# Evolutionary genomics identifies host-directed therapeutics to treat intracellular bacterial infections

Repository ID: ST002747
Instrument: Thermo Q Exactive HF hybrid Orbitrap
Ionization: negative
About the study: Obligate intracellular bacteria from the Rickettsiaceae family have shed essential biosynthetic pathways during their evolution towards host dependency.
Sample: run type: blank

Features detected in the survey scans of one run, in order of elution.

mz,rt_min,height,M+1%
113.0068,5.41,6.7e4,-
90.9880,5.43,2.0e5,-
116.9285,5.44,4.5e5,-
485.3382,5.45,3.9e5,25
116.9285,5.47,4.0e5,-
719.3216,5.47,7.8e4,38
563.3619,5.48,1.8e5,26
572.3847,5.48,1.2e5,-
590.3810,5.48,7.6e4,48
94.9950,5.49,3.1e5,-
126.8809,5.49,1.8e5,-
575.3969,5.49,1.1e5,-
170.9969,5.49,7.0e4,-
116.9285,5.49,4.4e5,-
140.9860,5.49,2.0e5,-
173.9261,5.49,1.1e5,-
101.0244,5.49,8.6e4,-
119.0349,5.49,5.8e4,-
298.8072,5.50,1.1e5,-
112.9631,5.50,6.9e4,-
199.8050,5.52,1.0e5,-
511.1829,5.52,8.9e4,-
255.0879,5.53,1.0e5,35
207.8368,5.53,8.2e4,-
197.8079,5.53,2.0e5,-
195.8109,5.53,1.6e5,-
205.8397,5.53,7.7e4,-
126.8809,5.53,1.7e5,-
621.3760,5.53,5.3e4,-
91.0188,5.55,1.5e5,-
112.9874,5.55,6.9e4,-
116.9285,5.56,4.5e5,-
249.0772,5.56,1.0e5,-
168.8870,5.57,5.8e4,-
555.2208,5.57,3.1e5,27
519.1495,5.58,9.5e4,31
597.0927,5.58,5.6e4,33
541.2053,5.58,8.4e4,-
126.8809,5.59,1.9e5,-
116.9285,5.60,5.1e5,-
174.9561,5.60,5.3e4,-
241.5739,5.61,6.0e4,-
500.2786,5.61,5.7e4,-
68.9958,5.61,3.0e5,-
483.1521,5.61,1.7e5,28
241.0723,5.62,1.9e5,-
113.0074,5.63,6.8e4,-
178.0180,5.63,6.7e4,-
112.9877,5.64,6.8e4,-
113.0085,5.64,6.3e4,-
140.9861,5.67,1.9e5,-
126.8809,5.67,2.0e5,-
128.9595,5.70,9.9e4,-
142.0560,5.71,1.5e5,-
233.9529,5.71,5.9e4,-
116.9285,5.71,5.1e5,-
213.8954,5.71,4.6e4,-
151.9845,5.72,2.0e5,-
104.0176,5.73,2.1e5,-
112.9638,5.73,7.0e4,-
484.3319,5.74,5.2e4,-
126.8809,5.77,2.1e5,-
143.8651,5.77,1.6e5,-
199.8050,5.77,1.2e5,-
214.8801,5.78,5.2e5,-
216.8770,5.78,1.6e5,-
219.8454,5.78,5.8e4,-
160.8787,5.78,5.6e4,-
257.8193,5.78,4.2e5,-
191.8551,5.78,2.9e5,-
197.8080,5.78,2.3e5,-
315.8334,5.78,2.1e5,-
185.8657,5.78,1.8e5,-
259.8162,5.78,1.5e5,-
261.8925,5.78,8.0e4,-
299.8664,5.78,6.9e4,-
260.0711,5.78,6.9e4,-
265.8776,5.78,5.2e4,-
357.8807,5.78,5.1e4,-
255.8223,5.79,4.0e5,-
195.8109,5.79,1.8e5,-
321.9037,5.79,7.5e4,-
205.8398,5.79,6.5e4,-
141.8680,5.79,2.6e5,-
297.8693,5.79,8.2e4,-
160.8046,5.79,5.8e4,-
112.9880,5.80,7.1e4,-
112.9647,5.81,4.7e4,-
140.9861,5.82,2.1e5,-
90.9886,5.83,1.5e5,-
113.0071,5.83,6.8e4,-
276.0660,5.84,9.9e4,-
116.9285,5.85,5.1e5,-
140.9860,5.88,2.0e5,-
828.5638,5.90,5.8e4,-
126.8809,5.90,2.5e5,-
116.9285,5.91,4.9e5,-
140.9860,5.91,2.0e5,-
94.9808,5.94,2.5e5,-
173.0455,5.96,1.1e5,-
116.9285,5.98,5.1e5,-
97.9997,5.98,3.5e5,-
126.8809,6.00,2.5e5,-
136.9097,6.01,2.5e5,-
112.9641,6.02,6.4e4,-
187.9418,6.04,1.3e5,-
331.9327,6.04,5.6e4,-
235.0759,6.04,5.4e4,-
262.0868,6.04,2.7e5,13
90.9872,6.05,2.0e5,-
229.9372,6.05,5.6e4,-
91.0192,6.05,2.2e5,-
240.9109,6.06,2.0e5,-
232.9313,6.06,9.6e4,-
113.0074,6.06,7.3e4,-
486.7664,6.06,5.4e4,-
90.9882,6.07,2.2e5,-
265.0501,6.07,7.4e4,-
112.9645,6.07,6.4e4,-
341.8357,6.07,6.3e4,-
264.9474,6.07,6.5e4,-
113.0086,6.10,6.6e4,-
265.8510,6.10,6.3e4,-
160.8066,6.10,5.3e4,-
120.0574,6.10,5.2e4,-
91.0200,6.10,2.2e5,-
161.8424,6.12,1.4e5,-
112.9632,6.12,7.4e4,-
289.0115,6.12,4.7e4,-
339.8384,6.12,1.2e5,-
142.9818,6.12,5.4e4,-
317.8304,6.13,1.3e5,-
238.8584,6.13,7.4e4,-
162.8789,6.13,7.0e4,-
160.8065,6.13,6.8e4,-
162.8029,6.13,6.6e4,-
160.8813,6.13,6.6e4,-
165.8365,6.14,4.8e4,-
213.8798,6.15,5.8e4,-
160.8787,6.15,8.4e4,-
246.9239,6.17,5.2e4,-
244.9268,6.17,6.6e4,-
140.9861,6.17,2.6e5,-
240.8554,6.17,4.9e4,-
190.8585,6.19,4.7e4,-
184.0807,6.20,6.4e4,-
126.8809,6.21,3.2e5,-
192.0605,6.21,7.9e4,-
112.9642,6.23,6.6e4,-
160.8059,6.23,5.9e4,-
208.9347,6.25,6.4e4,-
112.9881,6.25,8.9e4,-
170.9969,6.26,3.1e5,-
91.0205,6.26,1.5e5,-
252.0385,6.27,3.0e5,-
184.0323,6.27,1.1e5,-
281.0544,6.27,5.4e4,-
225.0196,6.27,3.1e5,-
227.0166,6.27,3.0e5,-
254.0356,6.27,2.1e5,-
157.0134,6.27,2.0e5,-
80.9749,6.27,1.6e5,-
131.9914,6.27,1.4e5,-
172.9579,6.27,8.1e4,-
124.9840,6.27,7.5e4,-
97.9650,6.27,6.7e4,-
235.0295,6.27,5.1e4,-
129.9943,6.28,2.3e5,-
279.0575,6.28,1.5e5,-
229.0138,6.28,9.9e4,-
159.0106,6.28,5.6e4,-
330.0549,6.28,5.4e4,-
235.0483,6.28,5.2e4,-
82.9720,6.28,6.3e4,-
112.9885,6.30,7.3e4,-
175.0014,6.30,5.8e4,-
387.8425,6.30,4.7e4,-
68.9957,6.30,2.4e5,-
112.9629,6.30,6.5e4,-
456.2008,6.30,5.1e4,-
160.8039,6.32,1.2e5,-
339.8383,6.33,1.1e5,-
233.1133,6.33,6.7e4,-
160.8341,6.34,6.4e4,-
90.9885,6.34,1.7e5,-
340.8357,6.35,1.2e5,-
162.8001,6.36,1.1e5,-
138.9068,6.37,1.1e5,-
136.9097,6.38,2.7e5,-
140.9860,6.38,2.2e5,-
162.8765,6.38,1.3e5,-
230.8820,6.39,5.3e4,-
248.8872,6.40,9.9e4,-
330.8071,6.40,9.2e4,-
91.0195,6.40,2.5e5,-
160.8790,6.40,1.4e5,-
162.8455,6.40,6.9e4,-
119.0169,6.40,6.5e4,-
168.8363,6.40,6.2e4,-
172.8304,6.41,5.2e4,-
